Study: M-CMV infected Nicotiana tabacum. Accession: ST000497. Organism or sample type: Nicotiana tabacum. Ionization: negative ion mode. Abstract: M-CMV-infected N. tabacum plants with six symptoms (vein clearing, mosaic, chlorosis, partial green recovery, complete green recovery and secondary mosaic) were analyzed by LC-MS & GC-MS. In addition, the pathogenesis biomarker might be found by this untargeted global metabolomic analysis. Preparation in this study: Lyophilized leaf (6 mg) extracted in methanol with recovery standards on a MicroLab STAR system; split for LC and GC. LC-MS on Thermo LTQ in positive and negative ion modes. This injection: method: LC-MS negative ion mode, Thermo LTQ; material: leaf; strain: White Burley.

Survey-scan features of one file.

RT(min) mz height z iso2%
4.80 652.7 6.5e2 - -
4.80 604.6 6.1e2 - -
4.80 602.2 6.0e2 - -
4.80 228.3 2.0e3 - -
4.80 423.3 1.9e3 - -
4.80 264.9 1.4e3 - -
4.80 96.0 1.1e3 - -
4.80 222.2 1.1e3 - -
4.80 709.3 9.9e2 - -
4.80 424.3 9.2e2 - -
4.80 843.9 8.1e2 - -
4.80 632.4 7.8e2 - -
4.80 458.2 6.6e2 - -
4.81 673.3 1.4e3 1 -
4.81 548.7 1.2e3 - -
4.81 627.2 1.0e3 - -
4.81 646.7 6.8e2 - -
4.81 633.2 6.4e2 - -
4.81 566.5 6.2e2 - -
4.81 823.2 6.0e2 - -
4.82 351.0 8.6e2 - -
4.82 333.8 8.1e2 - -
4.82 501.0 7.8e2 - -
4.82 537.2 6.6e2 - -
4.83 508.4 1.3e3 1 -
4.83 512.7 1.1e3 - -
4.83 264.1 9.2e2 - -
4.83 791.1 8.5e2 - -
4.83 498.3 6.9e2 - -
4.83 696.6 6.3e2 - -
4.83 527.2 6.3e2 - -
4.83 686.4 6.2e2 - -
4.83 517.2 6.1e2 - -
4.83 539.5 6.0e2 - -
4.84 695.2 8.8e2 - -
4.84 622.9 7.3e2 - -
4.84 386.1 6.6e2 - -
4.84 648.6 6.2e2 - -
4.84 645.5 1.2e3 - -
4.84 378.9 9.8e2 - -
4.84 383.2 8.3e2 - -
4.84 204.2 7.1e2 - -
4.84 404.6 7.0e2 - -
4.84 637.2 6.2e2 - -
4.84 751.5 6.0e2 - -
4.84 322.7 5.9e2 - -
4.85 319.5 1.3e3 - -
4.85 439.1 7.7e2 - -
4.85 374.8 7.3e2 - -
4.85 499.7 6.6e2 - -
4.85 246.2 6.5e2 - -
4.85 436.2 6.1e2 - -
4.86 502.5 9.4e2 - -
4.86 348.7 8.7e2 - -
4.86 463.5 8.0e2 - -
4.86 403.2 7.5e2 - -
4.86 681.0 7.3e2 - -
4.86 519.3 7.1e2 - -
4.86 497.0 5.9e2 - -
4.87 872.9 1.3e3 - -
4.87 359.0 6.5e2 - -
4.87 572.1 6.0e2 - -
4.88 371.2 1.4e3 - -
4.88 301.0 7.6e2 - -
4.88 625.9 7.3e2 - -
4.88 521.4 3.7e3 1 -
4.88 505.4 3.6e3 - -
4.88 588.8 1.5e3 - -
4.88 489.3 1.4e3 1 -
4.88 619.4 1.2e3 1 -
4.88 362.9 1.0e3 - -
4.88 672.5 9.5e2 - -
4.88 649.4 6.2e2 - -
4.88 627.5 6.1e2 - -
4.89 328.4 1.4e3 - -
4.89 710.9 8.9e2 - -
4.89 777.9 8.2e2 - -
4.89 374.6 7.4e2 - -
4.89 615.6 7.2e2 - -
4.89 789.4 6.1e2 - -
4.90 423.3 5.5e3 1 27
4.90 356.2 9.5e2 - -
4.90 565.8 9.0e2 - -
4.90 258.8 8.5e2 - -
4.90 426.3 7.4e2 - -
4.90 359.7 7.0e2 - -
4.90 445.3 6.8e2 - -
4.90 488.5 6.6e2 - -
4.90 851.3 6.4e2 - -
4.90 194.1 6.4e2 - -
4.90 634.7 6.2e2 - -
4.90 768.3 5.9e2 - -
4.91 325.2 2.8e3 - -
4.91 381.2 2.1e3 - -
4.91 160.2 1.8e3 - -
4.91 382.1 1.8e3 - -
4.91 349.2 1.1e3 - -
4.91 491.3 8.7e2 - -
4.91 418.9 7.9e2 - -
4.91 364.5 7.9e2 - -
4.91 196.1 7.8e2 - -
4.91 352.5 7.7e2 - -
4.91 593.6 6.0e2 - -
4.91 676.5 5.9e2 - -
4.92 667.6 2.7e3 - -
4.92 381.0 2.2e3 - -
4.92 397.3 1.9e3 1 -
4.92 315.2 1.9e3 1 -
4.92 501.4 1.1e3 - -
4.92 500.4 9.2e2 - -
4.92 430.4 8.0e2 - -
4.92 640.6 5.8e2 - -
4.92 144.2 4.1e3 - -
4.92 440.6 3.0e3 1 -
4.92 877.0 1.4e3 - -
4.92 730.7 9.8e2 - -
4.92 641.7 8.0e2 - -
4.92 396.5 7.9e2 - -
4.92 513.2 7.2e2 - -
4.92 420.7 7.0e2 - -
4.92 553.4 7.0e2 - -
4.92 546.9 6.1e2 - -
4.92 608.6 6.0e2 - -
4.93 503.4 3.1e3 1 -
4.93 334.3 1.5e3 - -
4.93 206.3 9.7e2 - -
4.93 330.3 9.3e2 - -
4.93 647.5 8.9e2 - -
4.93 715.2 8.8e2 - -
4.93 759.3 7.3e2 - -
4.93 348.3 7.3e2 - -
4.93 770.9 6.6e2 - -
4.93 713.2 6.5e2 - -
4.94 307.2 4.1e3 - -
4.94 321.1 2.2e3 - -
4.94 802.4 9.5e2 - -
4.94 457.5 8.4e2 - -
4.94 716.4 7.8e2 - -
4.95 127.0 4.1e3 - -
4.95 187.1 2.8e3 - -
4.95 96.2 2.1e3 - -
4.95 266.8 1.4e3 - -
4.95 775.6 6.8e2 - -
4.95 814.8 6.5e2 - -
4.95 410.1 6.1e2 - -
4.96 263.2 1.7e3 - -
4.96 643.5 1.4e3 - -
4.96 252.1 8.8e2 - -
4.96 374.9 8.5e2 - -
4.96 665.6 7.6e2 - -
4.96 639.4 7.6e2 - -
4.96 544.8 7.4e2 - -
4.96 695.5 7.1e2 - -
4.96 671.4 6.8e2 - -
4.96 367.7 6.8e2 - -
4.96 453.0 6.7e2 - -
4.96 638.4 6.7e2 - -
4.96 771.7 6.6e2 - -
4.96 481.0 6.4e2 - -
4.96 437.3 2.1e3 - -
4.96 569.4 1.8e3 - -
4.96 238.2 1.5e3 - -
4.96 668.5 1.1e3 - -
4.96 314.4 1.1e3 - -
4.96 438.5 1.0e3 - -
4.96 386.8 1.0e3 - -
4.96 689.4 9.0e2 - -
4.96 268.3 8.7e2 - -
4.96 362.4 6.8e2 - -
4.96 433.1 6.8e2 - -
4.97 265.1 5.1e3 1 -
4.97 356.8 3.2e3 1 -
4.97 983.2 1.0e3 - -
4.97 524.5 8.9e2 - -
4.97 369.2 7.7e2 - -
4.97 831.9 6.7e2 - -
4.97 447.4 5.9e2 - -
4.97 586.5 5.9e2 - -
4.98 950.1 9.6e2 - -
4.98 518.9 8.1e2 - -
4.98 627.3 7.8e2 - -
4.98 455.9 7.8e2 - -
4.98 624.3 7.8e2 - -
4.98 326.3 7.8e2 - -
4.98 306.2 7.3e2 - -
4.98 514.1 7.1e2 - -
4.98 448.6 7.0e2 - -
4.98 618.0 6.6e2 - -
4.98 718.2 6.5e2 - -
4.98 906.8 5.8e2 - -
4.99 370.8 1.4e3 - -
4.99 563.4 1.2e3 - -
4.99 565.4 1.1e3 - -
4.99 379.1 1.1e3 - -
4.99 985.7 6.5e2 - -
4.99 670.5 6.4e2 - -
4.99 602.6 6.3e2 - -
4.99 454.0 6.1e2 - -
4.99 859.4 6.0e2 - -
5.00 307.2 3.4e3 - -
